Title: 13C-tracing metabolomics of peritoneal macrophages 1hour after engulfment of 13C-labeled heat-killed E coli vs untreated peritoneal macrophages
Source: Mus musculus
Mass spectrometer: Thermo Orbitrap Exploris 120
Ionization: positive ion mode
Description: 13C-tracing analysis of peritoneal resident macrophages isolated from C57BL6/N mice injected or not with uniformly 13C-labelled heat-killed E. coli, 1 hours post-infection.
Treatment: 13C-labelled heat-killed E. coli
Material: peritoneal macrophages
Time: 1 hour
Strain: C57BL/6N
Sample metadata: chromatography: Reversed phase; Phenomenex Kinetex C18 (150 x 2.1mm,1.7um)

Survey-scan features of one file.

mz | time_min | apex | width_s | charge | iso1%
111.117 | 2.21 | 1.5e5 | 2 | - | -
772.526 | 2.21 | 1.4e5 | 13 | 1 | 58
87.512 | 2.21 | 1.4e5 | 22 | - | -
121.029 | 2.21 | 1.3e5 | 1 | - | -
227.124 | 2.21 | 1.2e5 | 1 | - | -
213.221 | 2.21 | 1.1e5 | 2 | - | -
473.345 | 2.21 | 9.5e4 | 3 | - | -
421.265 | 2.21 | 9.0e4 | 10 | - | -
754.572 | 2.21 | 7.9e4 | 19 | - | -
208.097 | 2.21 | 7.7e4 | 1 | - | -
820.585 | 2.21 | 7.2e4 | 16 | - | -
538.520 | 2.21 | 6.2e4 | 4 | - | -
393.740 | 2.21 | 6.2e4 | 8 | - | -
131.974 | 2.21 | 6.0e4 | 2 | - | -
772.586 | 2.22 | 5.5e5 | 19 | - | -
794.570 | 2.22 | 4.1e5 | 33 | 1 | 68
832.585 | 2.22 | 3.8e5 | 32 | 1 | 62
785.590 | 2.22 | 3.5e5 | 30 | - | -
835.605 | 2.22 | 2.4e5 | 16 | - | -
231.232 | 2.22 | 2.3e5 | 2 | - | -
201.185 | 2.22 | 2.1e5 | 2 | - | -
469.371 | 2.22 | 1.9e5 | 2 | - | -
725.532 | 2.22 | 1.9e5 | 23 | - | -
812.544 | 2.22 | 1.8e5 | 32 | 1 | 59
718.540 | 2.22 | 1.6e5 | 25 | - | -
149.023 | 2.22 | 1.5e5 | 1 | - | -
690.507 | 2.22 | 1.4e5 | 16 | - | -
95.049 | 2.22 | 1.3e5 | 1 | - | -
467.364 | 2.22 | 1.3e5 | 2 | - | -
758.062 | 2.22 | 1.1e5 | 5 | - | -
424.363 | 2.22 | 9.3e4 | 3 | - | -
809.085 | 2.22 | 8.9e4 | 8 | - | -
291.193 | 2.22 | 7.9e4 | 3 | - | -
743.576 | 2.22 | 6.2e4 | 2 | - | -
705.589 | 2.22 | 2.5e5 | 8 | - | -
182.009 | 2.22 | 2.0e5 | 2 | - | -
283.263 | 2.22 | 1.6e5 | 31 | - | -
279.159 | 2.22 | 1.5e5 | 1 | - | -
716.560 | 2.22 | 1.1e5 | 19 | - | -
782.062 | 2.22 | 8.6e4 | 8 | - | -
227.162 | 2.22 | 7.9e4 | 1 | - | -
789.547 | 2.22 | 7.1e4 | 6 | - | -
110.071 | 2.23 | 1.2e6 | 1 | - | -
113.071 | 2.23 | 1.2e6 | 2 | - | -
101.035 | 2.23 | 6.6e5 | 3 | - | -
454.389 | 2.23 | 3.3e5 | 2 | 1 | 36
772.078 | 2.23 | 1.7e5 | 3 | - | -
205.159 | 2.23 | 1.2e5 | 2 | - | -
798.600 | 2.23 | 9.9e4 | 4 | - | -
398.842 | 2.23 | 9.0e4 | 14 | - | -
839.563 | 2.23 | 7.4e4 | 10 | - | -
749.590 | 2.23 | 7.3e4 | 10 | - | -
126.103 | 2.23 | 6.4e5 | 2 | - | -
87.092 | 2.23 | 6.3e5 | 2 | - | -
128.118 | 2.23 | 6.1e5 | 4 | - | -
757.557 | 2.23 | 3.3e5 | 29 | - | -
112.087 | 2.23 | 3.3e5 | 2 | - | -
759.638 | 2.23 | 1.6e5 | 23 | - | -
792.553 | 2.23 | 1.5e5 | 16 | - | -
429.319 | 2.23 | 1.1e5 | 4 | - | -
759.070 | 2.23 | 9.8e4 | 12 | - | -
835.667 | 2.23 | 7.0e4 | 25 | - | -
802.537 | 2.23 | 6.4e4 | 36 | - | -
336.278 | 2.23 | 6.4e4 | 4 | - | -
351.283 | 2.23 | 6.0e4 | 7 | - | -
801.620 | 2.23 | 5.8e4 | 3 | - | -
683.973 | 2.24 | 2.0e5 | 2 | 2 | 85
828.553 | 2.24 | 1.5e5 | 12 | 1 | 71
67.042 | 2.24 | 1.1e5 | 18 | - | -
691.511 | 2.24 | 7.9e4 | 11 | - | -
186.185 | 2.24 | 7.6e4 | 3 | - | -
843.515 | 2.24 | 7.0e4 | 7 | - | -
112.520 | 2.24 | 6.6e4 | 2 | - | -
253.180 | 2.24 | 6.3e4 | 1 | - | -
686.451 | 2.24 | 5.9e4 | 2 | - | -
197.190 | 2.24 | 5.7e4 | 4 | - | -
681.495 | 2.24 | 1.8e5 | 4 | 2 | 92
194.140 | 2.24 | 1.0e5 | 1 | - | -
589.844 | 2.24 | 8.4e4 | 1 | - | -
175.098 | 2.24 | 7.8e4 | 3 | - | -
169.145 | 2.24 | 7.6e4 | 1 | - | -
775.546 | 2.24 | 6.2e4 | 2 | - | -
202.109 | 2.24 | 5.8e4 | 4 | - | -
313.237 | 2.24 | 5.8e4 | 2 | - | -
251.128 | 2.25 | 1.1e6 | 2 | 1 | 16
99.056 | 2.25 | 8.5e5 | 1 | - | -
233.117 | 2.25 | 1.7e5 | 1 | - | -
235.133 | 2.25 | 8.0e4 | 1 | - | -
321.204 | 2.25 | 6.5e4 | 3 | - | -
716.523 | 2.25 | 1.3e5 | 12 | - | -
554.288 | 2.25 | 1.2e5 | 2 | - | -
164.083 | 2.25 | 1.2e5 | 1 | - | -
565.353 | 2.25 | 8.4e4 | 2 | - | -
478.293 | 2.25 | 7.4e4 | 2 | - | -
113.096 | 2.25 | 4.9e5 | 1 | - | -
115.076 | 2.25 | 3.3e5 | 1 | - | -
111.117 | 2.25 | 2.0e5 | 2 | - | -
129.091 | 2.25 | 2.0e5 | 1 | - | -
73.065 | 2.25 | 1.7e5 | 1 | - | -
198.185 | 2.25 | 1.0e5 | 1 | - | -
545.818 | 2.25 | 9.3e4 | 1 | - | -
447.347 | 2.25 | 9.0e4 | 21 | - | -
119.014 | 2.25 | 8.0e4 | 8 | - | -
90.009 | 2.25 | 7.5e4 | 5 | - | -
415.261 | 2.25 | 6.7e4 | 2 | - | -
611.185 | 2.25 | 5.9e4 | 5 | - | -
110.522 | 2.26 | 3.4e5 | 10 | - | -
400.379 | 2.26 | 1.3e5 | 2 | - | -
523.805 | 2.26 | 9.3e4 | 2 | - | -
366.307 | 2.26 | 6.5e4 | 5 | - | -
327.289 | 2.26 | 6.2e4 | 1 | - | -
754.062 | 2.26 | 6.2e4 | 6 | - | -
514.395 | 2.26 | 1.2e5 | 2 | - | -
408.354 | 2.26 | 8.0e4 | 15 | - | -
112.520 | 2.26 | 7.3e4 | 2 | - | -
661.960 | 2.27 | 2.9e5 | 3 | 2 | 67
197.154 | 2.27 | 2.6e5 | 2 | - | -
311.164 | 2.27 | 2.4e5 | 2 | 1 | 25
319.224 | 2.27 | 2.0e5 | 6 | - | -
333.146 | 2.27 | 1.8e5 | 1 | - | -
272.222 | 2.27 | 1.7e5 | 1 | - | -
357.301 | 2.27 | 1.4e5 | 15 | - | -
664.437 | 2.27 | 1.0e5 | 3 | 2 | 76
731.578 | 2.27 | 1.0e5 | 22 | - | -
393.330 | 2.27 | 9.1e4 | 14 | - | -
519.351 | 2.27 | 8.0e4 | 2 | - | -
407.183 | 2.27 | 7.6e4 | 1 | - | -
771.070 | 2.27 | 6.4e4 | 4 | - | -
312.362 | 2.27 | 5.4e5 | 2 | 1 | 19
97.076 | 2.27 | 5.3e5 | 1 | - | -
111.092 | 2.27 | 4.7e5 | 1 | - | -
659.482 | 2.27 | 2.5e5 | 3 | 2 | 84
470.369 | 2.27 | 2.2e5 | 2 | - | -
475.324 | 2.27 | 1.3e5 | 2 | - | -
428.269 | 2.27 | 6.0e4 | 1 | - | -
209.154 | 2.28 | 6.8e5 | 2 | 1 | 13
426.343 | 2.28 | 1.9e5 | 2 | - | -
271.227 | 2.28 | 1.8e5 | 2 | - | -
387.272 | 2.28 | 4.0e5 | 2 | 1 | 27
102.092 | 2.28 | 2.8e5 | 98 | - | -
407.346 | 2.28 | 1.8e5 | 14 | - | -
431.298 | 2.28 | 1.7e5 | 2 | - | -
238.217 | 2.28 | 1.7e5 | 2 | - | -
243.136 | 2.29 | 7.7e5 | 1 | 1 | 12
382.316 | 2.29 | 2.4e5 | 2 | - | -
114.066 | 2.29 | 1.7e5 | 78 | - | -
207.138 | 2.29 | 1.5e5 | 1 | - | -
321.264 | 2.29 | 1.4e5 | 2 | - | -
353.801 | 2.29 | 9.6e4 | 11 | - | -
99.014 | 2.29 | 9.5e4 | 4 | - | -
114.092 | 2.29 | 8.0e4 | 38 | - | -
343.246 | 2.29 | 4.5e5 | 2 | 1 | 18
299.219 | 2.29 | 3.4e5 | 2 | - | -
338.290 | 2.29 | 2.2e5 | 1 | - | -
393.221 | 2.29 | 1.4e5 | 1 | - | -
294.264 | 2.29 | 1.1e5 | 1 | - | -
395.363 | 2.29 | 1.0e5 | 1 | - | -
547.483 | 2.29 | 6.9e4 | 1 | - | -
267.172 | 2.29 | 1.2e6 | 1 | 1 | 11
87.092 | 2.29 | 6.3e5 | 2 | - | -
128.118 | 2.29 | 5.9e5 | 1 | - | -
289.154 | 2.29 | 3.6e5 | 2 | - | -
153.114 | 2.29 | 3.1e5 | 1 | - | -
398.341 | 2.29 | 1.6e5 | 28 | - | -
277.237 | 2.29 | 1.3e5 | 1 | - | -
312.230 | 2.29 | 1.0e5 | 1 | - | -
399.349 | 2.29 | 9.5e4 | 21 | - | -
415.303 | 2.29 | 6.8e4 | 6 | - | -
394.338 | 2.29 | 6.4e4 | 7 | - | -
181.159 | 2.29 | 6.4e4 | 4 | - | -
727.546 | 2.29 | 6.2e4 | 13 | - | -
241.177 | 2.30 | 3.0e5 | 2 | - | -
637.970 | 2.30 | 2.5e5 | 3 | 2 | 47
730.574 | 2.30 | 2.2e5 | 42 | - | -
740.523 | 2.30 | 2.1e5 | 13 | 1 | 53
200.201 | 2.30 | 2.0e5 | 2 | - | -
642.424 | 2.30 | 1.6e5 | 3 | 2 | 59
219.195 | 2.30 | 1.6e5 | 2 | - | -
353.299 | 2.30 | 1.6e5 | 12 | - | -
384.325 | 2.30 | 1.2e5 | 13 | - | -
552.270 | 2.30 | 8.4e4 | 2 | - | -
760.550 | 2.30 | 6.1e4 | 3 | - | -
408.855 | 2.30 | 6.0e4 | 6 | - | -
235.169 | 2.30 | 1.3e6 | 2 | 1 | 18
769.558 | 2.30 | 6.4e5 | 26 | - | -
530.288 | 2.30 | 5.0e5 | 2 | 1 | 28
639.946 | 2.30 | 4.2e5 | 3 | 2 | 66
444.405 | 2.30 | 1.5e5 | 2 | 1 | 27
729.563 | 2.30 | 7.9e4 | 15 | - | -
311.176 | 2.30 | 7.7e4 | 1 | - | -
784.077 | 2.30 | 7.5e4 | 5 | - | -
707.170 | 2.30 | 7.4e4 | 3 | - | -
717.527 | 2.30 | 7.3e4 | 16 | - | -
743.576 | 2.30 | 6.3e4 | 3 | - | -
249.185 | 2.31 | 2.4e5 | 2 | - | -
204.138 | 2.31 | 2.2e5 | 1 | - | -
708.170 | 2.31 | 5.8e4 | 2 | - | -
637.468 | 2.31 | 4.1e5 | 3 | 1 | 28
300.290 | 2.31 | 1.6e5 | 4 | - | -
708.490 | 2.31 | 1.4e5 | 1 | - | -
